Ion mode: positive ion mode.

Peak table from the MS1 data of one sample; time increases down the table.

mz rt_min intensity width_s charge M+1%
169.978 6.98 1.8e1 10 - -
809.230 7.00 2.5e1 4 - -
491.127 7.01 2.8e1 3 - -
821.230 7.01 2.1e1 4 - -
581.284 7.01 1.9e1 6 - -
557.157 7.02 5.6e1 4 - -
869.238 7.02 2.4e1 3 - -
154.994 7.02 1.9e1 5 - -
128.953 7.03 5.5e1 41 - -
877.247 7.04 2.7e1 3 - -
158.003 7.04 2.6e1 7 - -
112.015 7.04 3.3e1 10 - -
115.964 7.04 1.9e1 5 - -
329.068 7.04 1.7e1 5 - -
285.164 7.05 2.2e1 4 - -
113.964 7.07 6.6e1 40 - -
333.088 7.10 6.7e1 2 - -
186.958 7.10 4.3e1 5 - -
429.998 7.10 3.7e1 4 - -
426.024 7.10 1.9e1 3 - -
594.266 7.16 5.3e1 3 - -
239.179 7.16 4.3e1 4 - -
1464.059 7.16 2.5e1 3 - -
235.169 7.17 8.7e1 4 1 26
374.285 7.17 8.5e1 5 - -
709.365 7.17 8.4e1 3 - -
346.258 7.17 7.4e1 4 - -
196.142 7.17 7.0e1 3 - -
133.100 7.17 6.9e1 3 - -
167.140 7.17 3.5e1 4 - -
265.220 7.17 3.3e1 4 - -
214.157 7.17 1.7e1 3 - -
706.359 7.18 4.3e1 3 - -
171.106 7.18 3.9e1 4 - -
387.147 7.18 3.8e1 6 - -
695.394 7.18 3.6e1 3 - -
135.119 7.18 3.6e1 4 - -
424.149 7.18 3.2e1 3 - -
107.086 7.18 2.7e1 3 - -
328.252 7.18 1.8e1 4 - -
111.077 7.18 1.6e1 3 - -
131.085 7.18 1.6e1 4 - -
365.133 7.19 6.2e1 4 - -
557.159 7.20 7.5e1 3 - -
558.171 7.22 2.5e1 3 - -
675.232 7.22 2.3e1 4 - -
315.234 7.23 3.1e1 3 - -
115.966 7.23 1.9e1 3 - -
111.988 7.26 2.3e1 7 - -
158.003 7.29 3.0e1 6 - -
331.075 7.31 4.0e1 4 - -
111.984 7.34 2.1e1 11 - -
145.933 7.34 2.0e1 9 - -
158.004 7.35 2.5e1 3 - -
186.956 7.36 3.7e1 11 - -
130.010 7.38 1.6e1 9 - -
110.017 7.40 2.4e1 14 - -
115.968 7.41 2.0e1 5 - -
473.125 7.42 2.1e1 3 - -
401.174 7.42 1.8e1 3 - -
154.994 7.45 2.0e1 6 - -
130.967 7.47 6.3e1 24 - -
599.163 7.48 3.6e1 4 - -
156.971 7.48 1.6e1 3 - -
186.953 7.49 4.1e1 4 - -
111.981 7.50 1.9e1 7 - -
141.960 7.51 5.2e1 24 - -
158.003 7.51 3.5e1 4 - -
113.966 7.53 5.4e1 7 - -
510.184 7.54 8.5e1 3 - -
283.063 7.54 7.4e1 2 - -
238.063 7.54 6.2e1 5 - -
211.132 7.54 5.5e1 3 - -
123.116 7.54 3.1e1 3 - -
279.092 7.54 2.9e1 3 - -
183.137 7.54 2.3e1 3 - -
115.965 7.54 1.9e1 7 - -
612.287 7.57 6.8e1 2 - -
196.144 7.59 9.1e1 5 - -
362.290 7.59 6.9e1 4 - -
710.383 7.59 5.0e1 3 - -
179.144 7.59 4.5e1 4 - -
596.291 7.59 4.4e1 3 - -
525.138 7.59 2.4e1 2 - -
599.162 7.59 2.4e1 4 - -
121.102 7.59 2.0e1 8 - -
662.482 7.59 1.9e1 3 - -
111.080 7.59 1.8e1 4 - -
1098.547 7.60 7.5e1 3 1 42
167.144 7.60 5.9e1 4 - -
481.314 7.60 5.7e1 4 1 37
133.100 7.60 5.7e1 4 - -
151.111 7.60 5.1e1 3 - -
301.251 7.60 4.6e1 4 - -
723.385 7.60 4.1e1 2 - -
355.227 7.60 3.8e1 4 - -
699.425 7.60 3.6e1 3 - -
608.447 7.60 3.2e1 3 - -
150.138 7.60 3.2e1 4 - -
711.402 7.60 2.6e1 4 - -
107.086 7.60 2.4e1 4 - -
883.469 7.60 2.4e1 2 - -
1015.677 7.60 2.3e1 4 - -
725.389 7.60 2.1e1 2 - -
727.393 7.60 1.7e1 3 - -
376.303 7.61 7.2e1 4 - -
135.115 7.61 6.8e1 3 - -
267.065 7.61 5.1e1 4 - -
257.226 7.61 3.5e1 4 - -
1068.574 7.61 2.2e1 3 - -
426.169 7.62 3.4e1 5 - -
141.958 7.65 3.8e1 5 - -
139.992 7.65 2.0e1 4 - -
115.967 7.65 1.8e1 5 - -
113.963 7.66 5.7e1 9 - -
128.954 7.66 3.9e1 6 - -
186.958 7.66 2.8e1 8 - -
427.196 7.68 1.7e1 4 - -
599.318 7.70 3.7e1 5 - -
1461.379 7.70 3.5e1 5 - -
835.246 7.70 1.6e1 3 - -
480.228 7.70 8.6e1 4 - -
454.283 7.70 7.0e1 4 - -
237.146 7.70 5.6e1 5 - -
268.081 7.70 4.1e1 3 - -
215.164 7.70 3.9e1 3 - -
107.084 7.70 3.4e1 4 - -
141.090 7.70 1.9e1 4 - -
151.147 7.70 1.8e1 2 - -
121.100 7.71 6.8e1 4 - -
105.070 7.71 6.6e1 4 - -
1463.683 7.71 5.1e1 2 - -
753.304 7.71 2.8e1 4 - -
109.100 7.71 2.7e1 5 - -
113.096 7.71 2.4e1 3 - -
111.079 7.71 1.6e1 3 - -
135.116 7.72 8.4e1 4 - -
720.347 7.72 2.9e1 3 - -
267.108 7.73 5.7e1 3 - -
566.300 7.75 3.4e1 2 - -
111.982 7.76 1.9e1 2 - -
158.002 7.77 3.3e1 3 - -
128.952 7.80 4.7e1 7 - -
130.968 7.81 5.9e1 14 - -
113.965 7.81 5.4e1 7 - -
139.985 7.82 1.9e1 5 - -
128.949 7.84 4.7e1 5 - -
130.005 7.86 1.8e1 7 - -
186.954 7.86 3.9e1 4 - -
115.964 7.87 2.3e1 20 - -
100.511 7.87 1.9e1 3 - -
112.959 7.87 1.6e1 8 - -
1461.648 7.88 4.1e1 6 - -
100.506 7.88 1.8e1 6 - -
112.016 7.89 4.0e1 13 - -
130.008 7.90 1.7e1 8 - -
680.264 7.92 7.3e1 4 - -
682.259 7.92 4.9e1 2 - -
576.194 7.92 3.2e1 3 - -
679.260 7.93 5.6e1 4 - -
284.247 7.93 2.6e1 5 - -
685.244 7.93 2.0e1 5 - -
655.285 7.93 2.0e1 3 - -
127.038 7.94 2.0e1 5 - -
311.215 7.94 1.7e1 5 - -
258.226 7.95 3.3e1 5 - -
273.218 7.95 2.8e1 5 - -
1191.604 7.95 2.8e1 3 - -
302.258 7.96 7.9e1 5 - -
623.257 7.96 3.6e1 4 - -
566.301 7.96 3.4e1 4 - -
312.114 7.96 3.2e1 4 - -
231.050 7.96 2.7e1 6 - -
156.968 7.96 1.9e1 3 - -
275.200 7.96 1.8e1 3 - -
565.297 7.97 5.2e1 5 - -
1222.553 7.97 4.9e1 4 1 107
547.278 7.97 8.9e1 3 1 57
583.309 7.97 3.4e1 4 - -
486.293 7.97 2.3e1 4 - -
111.985 7.97 2.0e1 5 - -
636.219 7.98 7.5e1 3 - -
485.280 7.98 6.8e1 3 - -
605.277 7.98 3.5e1 4 - -
128.952 8.00 5.3e1 10 - -
112.013 8.00 3.5e1 6 - -
130.965 8.03 4.9e1 6 - -
241.882 8.04 1.7e1 4 - -
550.303 8.06 3.0e1 3 - -
602.337 8.07 2.4e1 3 - -
154.986 8.08 2.2e1 5 - -
141.960 8.09 5.8e1 35 - -
139.989 8.09 1.6e1 11 - -
111.984 8.10 2.1e1 9 - -
130.968 8.11 5.6e1 5 - -
130.964 8.14 4.7e1 3 - -
100.510 8.14 1.7e1 4 - -
149.024 8.16 3.0e1 4 - -
186.953 8.17 4.1e1 3 - -
149.020 8.17 4.1e1 3 - -
139.989 8.19 1.7e1 5 - -
130.009 8.19 1.9e1 6 - -
569.158 8.20 3.1e1 5 1 42
154.989 8.21 1.6e1 5 - -
113.964 8.22 7.4e1 25 - -
110.017 8.23 3.2e1 17 - -
102.013 8.23 1.9e1 6 - -
112.016 8.24 5.2e1 23 - -
158.005 8.25 3.2e1 6 - -
158.003 8.27 3.0e1 8 - -
130.965 8.28 6.1e1 8 - -
128.949 8.28 3.9e1 4 - -
169.981 8.28 1.7e1 3 - -
112.959 8.31 2.1e1 9 - -
228.197 8.33 5.7e1 8 - -
111.981 8.34 2.2e1 11 - -
130.008 8.37 2.4e1 9 - -
128.954 8.38 5.5e1 5 - -
154.993 8.38 1.8e1 4 - -
115.964 8.41 2.2e1 8 - -
547.275 8.44 4.2e1 4 - -
299.235 8.45 2.9e1 4 - -
100.505 8.46 1.7e1 4 - -
158.001 8.46 3.4e1 12 - -
111.981 8.47 2.0e1 5 - -
139.986 8.50 2.3e1 13 - -
324.213 8.51 1.6e1 4 - -
158.005 8.56 3.0e1 6 - -
186.957 8.57 4.4e1 12 - -
169.979 8.57 1.8e1 20 - -
130.967 8.59 6.5e1 63 - -
141.959 8.59 6.0e1 40 - -
139.990 8.62 1.9e1 8 - -
497.319 8.62 1.6e1 3 - -
128.951 8.63 5.8e1 44 - -
387.175 8.63 1.8e1 4 - -
111.984 8.65 2.2e1 3 - -
115.967 8.68 2.2e1 14 - -
154.989 8.68 2.0e1 4 - -
110.018 8.72 2.9e1 37 - -
182.979 8.72 2.4e1 5 - -
130.009 8.79 1.7e1 20 - -
186.954 8.81 3.4e1 4 - -
113.964 8.82 6.7e1 50 - -
139.986 8.87 2.2e1 16 - -
112.963 8.87 1.8e1 4 - -
100.508 8.88 2.2e1 41 - -
275.199 8.90 4.6e1 4 - -
112.015 8.90 5.1e1 41 - -
158.002 8.91 2.5e1 17 - -
288.287 8.91 1.8e1 7 - -
111.984 8.93 2.0e1 21 - -
182.981 8.96 2.1e1 3 - -
279.233 9.01 2.7e1 4 - -
297.237 9.01 2.2e1 3 - -
110.017 9.03 2.9e1 18 - -
186.958 9.04 4.5e1 18 - -
115.967 9.09 2.0e1 6 - -
410.170 9.11 5.1e1 4 - -
487.103 9.12 4.5e1 5 - -
471.252 9.12 2.5e1 3 - -
127.037 9.12 2.5e1 4 - -
486.096 9.12 7.7e1 7 - -
488.257 9.12 5.1e1 4 - -
366.043 9.12 3.6e1 4 - -
323.043 9.12 1.8e1 7 - -
129.053 9.13 2.3e1 7 - -
147.066 9.14 3.2e1 5 - -
426.132 9.14 2.4e1 3 - -
811.308 9.14 2.1e1 5 - -
288.289 9.15 5.3e1 6 - -
113.964 9.21 5.9e1 69 - -
130.005 9.23 1.8e1 8 - -
115.965 9.24 2.2e1 5 - -
184.986 9.24 1.9e1 5 - -
277.184 9.25 4.6e1 6 - -
128.951 9.26 4.0e1 7 - -
128.953 9.34 5.6e1 21 - -
111.982 9.34 2.4e1 4 - -
141.962 9.37 5.3e1 6 - -
275.194 9.37 2.0e1 5 - -
158.002 9.38 2.8e1 4 - -
112.963 9.38 1.9e1 4 - -
111.521 9.38 1.6e1 4 - -
128.950 9.39 4.1e1 7 - -
139.986 9.40 2.5e1 11 - -
186.956 9.40 4.8e1 11 - -
288.285 9.40 2.7e1 4 - -
156.964 9.40 1.6e1 5 - -
130.967 9.42 4.7e1 20 - -
111.982 9.47 1.7e1 6 - -
155.000 9.48 1.9e1 6 - -
141.958 9.50 4.8e1 13 - -
186.959 9.53 4.4e1 16 - -
110.018 9.58 3.6e1 55 - -
158.004 9.58 2.3e1 3 - -
139.988 9.59 2.4e1 6 - -
275.197 9.60 2.3e1 3 - -
130.968 9.61 4.6e1 25 - -
143.960 9.63 1.8e1 4 - -
111.982 9.64 1.8e1 4 - -
169.977 9.67 1.7e1 4 - -
154.987 9.68 1.8e1 4 - -
141.961 9.70 5.3e1 12 - -
275.197 9.72 3.0e1 6 - -
943.484 9.72 5.5e1 8 - -
128.951 9.72 5.1e1 26 - -
186.958 9.72 4.7e1 22 - -
946.683 9.72 3.3e1 5 - -
293.211 9.72 2.3e1 3 - -
943.688 9.73 8.8e1 3 - -
1191.354 9.73 8.2e1 9 - -
1191.631 9.73 7.2e1 6 - -
1191.113 9.73 7.2e1 7 - -
953.692 9.73 6.2e1 3 - -
952.884 9.73 3.2e1 5 - -
957.675 9.73 2.0e1 5 - -
956.692 9.73 1.9e1 3 - -
944.301 9.74 7.2e1 7 - -
1191.869 9.74 5.4e1 9 - -
953.870 9.74 4.2e1 5 1 63
948.094 9.74 3.4e1 6 - -
947.491 9.74 3.1e1 5 - -
1184.114 9.74 2.8e1 9 - -
957.281 9.74 2.1e1 3 - -
964.466 9.74 1.8e1 4 - -
1179.870 9.75 8.2e1 8 - -
953.288 9.75 7.9e1 5 1 48
953.482 9.75 7.8e1 5 - -
953.678 9.75 6.0e1 4 1 37
947.889 9.75 3.7e1 7 - -
1190.860 9.75 2.7e1 4 - -
241.884 9.75 1.6e1 2 - -
943.889 9.76 7.1e1 6 1 32
953.082 9.76 6.3e1 4 - -
111.985 9.77 2.0e1 9 - -
948.295 9.77 1.8e1 5 - -
946.459 9.77 1.8e1 5 - -
957.464 9.77 1.7e1 4 - -
275.202 9.78 2.7e1 5 - -
158.001 9.78 2.7e1 15 - -
944.477 9.78 3.6e1 3 - -
115.965 9.78 2.3e1 18 - -
943.694 9.79 4.7e1 5 - -
947.090 9.80 2.7e1 3 - -
139.991 9.80 2.5e1 4 - -
1190.846 9.80 2.0e1 3 - -
139.986 9.81 2.5e1 9 - -
111.519 9.81 1.9e1 29 - -
954.292 9.83 2.0e1 5 - -
1180.636 9.83 1.9e1 2 - -
1183.375 9.83 1.6e1 3 - -
130.009 9.83 2.0e1 3 - -
130.964 9.84 3.9e1 4 - -
169.977 9.85 1.6e1 10 - -
141.959 9.86 5.4e1 21 - -
111.517 9.89 2.3e1 11 - -
139.986 9.92 2.1e1 3 - -
154.992 9.93 2.5e1 5 - -
523.264 9.93 1.6e1 4 - -
113.013 9.96 1.6e1 3 - -
115.964 9.99 2.4e1 7 - -
130.006 9.99 1.7e1 10 - -
111.982 10.01 2.4e1 9 - -
158.006 10.02 2.7e1 7 - -
130.966 10.03 4.5e1 21 - -
154.992 10.05 1.8e1 5 - -
523.266 10.05 1.6e1 5 - -
139.987 10.07 2.5e1 11 - -
186.953 10.08 3.6e1 8 - -
437.188 10.08 2.5e1 5 - -
111.520 10.08 2.1e1 8 - -
446.246 10.09 8.0e1 5 - -
100.508 10.10 2.8e1 18 - -
319.308 10.10 2.1e1 4 - -
110.018 10.15 2.5e1 14 - -
346.292 10.16 9.0e1 12 - -
346.296 10.17 8.8e1 5 - -
186.960 10.17 4.4e1 18 - -
191.177 10.17 3.9e1 3 - -
143.959 10.17 2.0e1 14 - -
141.959 10.18 4.1e1 9 - -
139.989 10.19 2.9e1 5 - -
347.302 10.20 1.6e1 4 - -
115.964 10.22 2.9e1 8 - -
1032.505 10.25 5.0e1 6 1 70
360.312 10.26 7.6e1 10 - -
337.234 10.26 7.5e1 9 - -
135.117 10.27 4.7e1 8 - -
382.258 10.27 2.2e1 4 - -
111.517 10.27 1.8e1 7 - -
128.950 10.27 3.2e1 7 - -
1032.525 10.28 5.8e1 6 - -
297.241 10.28 3.1e1 5 - -
593.239 10.29 2.6e1 6 - -
285.119 10.29 2.5e1 4 - -
707.319 10.30 6.0e1 5 - -
1353.716 10.30 4.9e1 4 - -
730.778 10.30 2.5e1 3 - -
406.180 10.30 2.4e1 4 - -
